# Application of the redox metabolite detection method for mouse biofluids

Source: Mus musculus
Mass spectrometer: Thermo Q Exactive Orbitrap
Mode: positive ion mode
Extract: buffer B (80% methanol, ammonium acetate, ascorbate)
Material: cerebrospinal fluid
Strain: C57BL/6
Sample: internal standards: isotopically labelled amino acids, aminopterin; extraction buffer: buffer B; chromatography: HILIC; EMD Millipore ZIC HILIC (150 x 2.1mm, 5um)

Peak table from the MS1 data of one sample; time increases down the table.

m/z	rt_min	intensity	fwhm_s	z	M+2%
139.018	16.08	9.1e4	23	-	-
230.175	16.08	2.7e4	162	-	-
300.201	16.08	1.9e4	20	-	-
129.066	16.08	1.8e4	47	-	-
251.978	16.08	1.6e4	23	-	-
273.167	16.11	2.6e4	23	-	-
499.205	16.11	2.2e4	30	-	-
326.279	16.11	2.1e4	14	-	-
141.102	16.11	2.1e4	21	-	-
185.154	16.11	2.1e4	20	-	-
170.129	16.11	2.0e4	95	-	-
760.218	16.11	1.9e4	11	-	-
156.113	16.11	1.8e4	12	-	-
614.482	16.11	1.7e4	11	-	-
279.180	16.11	1.5e4	18	-	-
123.092	16.11	1.5e4	20	-	-
170.093	16.11	1.5e4	12	-	-
198.112	16.13	4.1e4	173	-	-
220.133	16.13	3.3e4	210	-	-
332.999	16.13	2.7e4	78	-	-
101.107	16.13	2.1e4	20	-	-
308.279	16.13	2.1e4	39	-	-
131.118	16.13	2.0e4	63	-	-
577.412	16.13	1.9e4	9	-	-
166.086	16.13	1.9e4	23	-	-
290.268	16.13	1.9e4	11	-	-
262.143	16.13	1.8e4	9	-	-
418.892	16.13	1.7e4	14	-	-
374.062	16.16	4.8e4	269	-	-
195.088	16.16	2.0e4	27	-	-
74.114	16.18	2.5e4	12	-	-
512.415	16.18	2.1e4	18	-	-
359.922	16.18	1.9e4	38	-	-
127.123	16.18	1.7e4	29	-	-
140.959	16.21	2.7e4	128	-	-
239.102	16.21	2.5e4	91	-	-
217.107	16.21	2.4e4	44	-	-
159.065	16.21	2.2e4	35	-	-
111.117	16.21	2.2e4	72	-	-
234.134	16.21	1.7e4	23	-	-
187.144	16.21	1.6e4	12	-	-
98.984	16.23	4.1e4	11	-	-
136.112	16.23	2.0e4	14	-	-
223.096	16.23	2.0e4	33	-	-
413.884	16.23	2.0e4	23	-	-
344.227	16.26	2.5e4	60	-	-
118.050	16.26	2.1e4	11	-	-
614.482	16.26	2.1e4	21	-	-
462.296	16.26	1.8e4	14	-	-
262.165	16.26	1.5e4	15	-	-
251.046	16.28	2.5e4	151	-	-
261.946	16.28	2.1e4	47	-	-
109.076	16.31	1.7e4	12	-	-
126.066	16.33	2.6e4	180	-	-
182.024	16.33	1.8e4	21	-	-
152.118	16.33	1.7e4	17	-	-
230.139	16.36	2.6e4	81	-	-
208.133	16.36	2.5e4	98	-	-
177.112	16.36	2.3e4	30	-	-
174.112	16.36	1.9e4	12	-	-
180.159	16.36	1.7e4	8	-	-
143.081	16.38	2.8e4	110	-	-
103.131	16.38	2.2e4	12	-	-
380.336	16.38	2.2e4	44	-	-
166.123	16.38	2.1e4	63	-	-
235.154	16.38	2.0e4	14	-	-
337.940	16.38	2.0e4	29	-	-
173.117	16.38	1.9e4	17	-	-
137.096	16.38	1.8e4	8	-	-
155.982	16.41	2.3e4	29	-	-
760.218	16.41	1.9e4	9	-	-
239.128	16.41	1.7e4	23	-	-
139.018	16.44	1.1e5	15	-	-
180.087	16.44	2.3e4	26	-	-
375.925	16.44	2.1e4	14	-	-
364.341	16.44	1.6e4	14	-	-
144.138	16.46	8.8e4	299	-	-
378.874	16.46	2.6e4	50	-	-
170.925	16.46	1.7e4	30	-	-
154.097	16.46	1.6e4	14	-	-
137.046	16.46	1.4e4	14	-	-
457.157	16.49	2.9e4	68	-	-
140.959	16.49	2.3e4	17	-	-
336.310	16.49	2.0e4	17	-	-
155.081	16.49	1.7e4	30	-	-
143.118	16.51	3.3e4	344	-	-
109.101	16.51	3.1e4	104	-	-
88.112	16.51	2.1e4	57	-	-
415.042	16.51	2.1e4	11	-	-
153.139	16.51	2.0e4	39	-	-
197.154	16.51	1.9e4	21	-	-
439.219	16.51	1.8e4	21	-	-
284.149	16.51	1.7e4	20	-	-
136.076	16.54	2.2e4	21	-	-
195.138	16.54	2.1e4	18	-	-
200.128	16.54	1.9e4	50	-	-
116.002	16.54	1.9e4	29	-	-
79.021	16.54	1.9e4	36	-	-
241.059	16.54	1.8e4	17	-	-
188.942	16.54	1.7e4	18	-	-
89.107	16.56	3.2e4	92	-	-
437.345	16.56	2.7e4	17	-	-
138.103	16.56	2.2e4	54	-	-
166.064	16.56	2.2e4	17	-	-
364.136	16.56	2.1e4	23	-	-
187.144	16.56	2.0e4	18	-	-
476.321	16.56	1.9e4	23	-	-
155.990	16.56	1.8e4	9	-	-
181.170	16.56	1.6e4	18	-	-
340.267	16.59	5.6e4	329	-	-
580.322	16.59	5.5e4	112	-	-
154.086	16.59	3.7e4	80	-	-
109.076	16.59	1.8e4	12	-	-
127.123	16.59	1.8e4	18	-	-
170.154	16.59	1.7e4	9	-	-
116.071	16.61	2.3e4	17	-	-
278.269	16.61	2.2e4	21	-	-
84.044	16.61	1.7e4	18	-	-
294.122	16.64	2.1e4	26	-	-
208.181	16.64	1.7e4	15	-	-
87.044	16.64	1.7e4	15	-	-
139.018	16.66	8.2e4	6	-	-
112.095	16.69	2.9e4	154	-	-
140.082	16.69	2.0e4	80	-	-
99.055	16.69	1.9e4	29	-	-
153.066	16.69	1.8e4	9	-	-
266.914	16.69	1.6e4	11	-	-
201.160	16.71	2.7e4	214	-	-
197.154	16.71	2.2e4	24	-	-
759.220	16.71	2.1e4	81	-	-
173.117	16.71	1.9e4	18	-	-
138.066	16.71	1.8e4	27	-	-
152.107	16.71	1.8e4	23	-	-
512.415	16.71	1.8e4	11	-	-
98.984	16.74	3.6e4	18	-	-
251.070	16.74	2.1e4	39	-	-
462.296	16.74	2.0e4	20	-	-
164.136	16.74	1.7e4	8	-	-
136.112	16.74	1.7e4	20	-	-
131.118	16.74	1.7e4	15	-	-
139.018	16.76	1.0e5	9	-	-
254.175	16.76	2.9e4	124	-	-
195.088	16.76	2.3e4	72	-	-
209.165	16.76	2.1e4	23	-	-
181.122	16.76	1.9e4	21	-	-
104.107	16.76	1.9e4	14	-	-
152.118	16.76	1.8e4	9	-	-
103.131	16.76	1.8e4	8	-	-
335.906	16.76	1.7e4	12	-	-
311.269	16.76	1.5e4	18	-	-
157.122	16.79	2.7e4	175	-	-
129.066	16.79	1.7e4	41	-	-
154.948	16.79	1.5e4	24	-	-
125.038	16.81	3.6e4	115	-	-
187.133	16.81	2.4e4	57	-	-
185.154	16.81	2.3e4	39	-	-
452.880	16.84	3.8e4	26	-	-
126.091	16.84	2.2e4	57	-	-
304.936	16.84	2.2e4	21	-	-
183.138	16.84	2.1e4	35	-	-
159.065	16.84	2.1e4	17	-	-
247.226	16.84	1.9e4	23	-	-
153.102	16.84	1.9e4	47	-	-
340.915	16.84	1.7e4	9	-	-
126.055	16.86	4.0e4	35	-	-
138.055	16.86	3.0e4	119	-	-
180.159	16.86	2.4e4	97	-	-
305.268	16.86	2.2e4	47	-	-
217.107	16.86	2.1e4	12	-	-
166.086	16.86	1.9e4	18	-	-
128.143	16.86	1.7e4	30	-	-
417.238	16.89	2.4e4	59	-	-
121.101	16.89	2.1e4	54	-	-
175.112	16.89	2.0e4	42	-	-
522.280	16.89	1.8e4	9	-	-
163.112	16.89	1.8e4	17	-	-
170.925	16.89	1.7e4	15	-	-
421.321	16.91	3.3e4	265	-	-
327.077	16.91	2.5e4	36	-	-
113.071	16.91	2.2e4	23	-	-
127.123	16.91	2.1e4	11	-	-
480.233	16.91	2.1e4	104	-	-
166.064	16.91	2.0e4	14	-	-
223.096	16.91	1.9e4	47	-	-
97.076	16.91	1.8e4	29	-	-
157.086	16.94	2.3e4	87	-	-
154.134	16.94	2.3e4	72	-	-
154.123	16.94	2.0e4	44	-	-
278.247	16.94	1.6e4	11	-	-
472.339	16.96	2.0e4	30	-	-
154.097	16.96	1.8e4	33	-	-
180.110	16.96	1.8e4	12	-	-
191.128	16.96	1.7e4	9	-	-
309.227	16.99	2.2e4	92	-	-
262.143	16.99	2.1e4	24	-	-
326.280	16.99	1.7e4	47	-	-
439.220	16.99	1.6e4	9	-	-
241.191	16.99	1.5e4	23	-	-
139.018	17.01	9.0e4	15	-	-
160.120	17.01	1.9e4	9	-	-
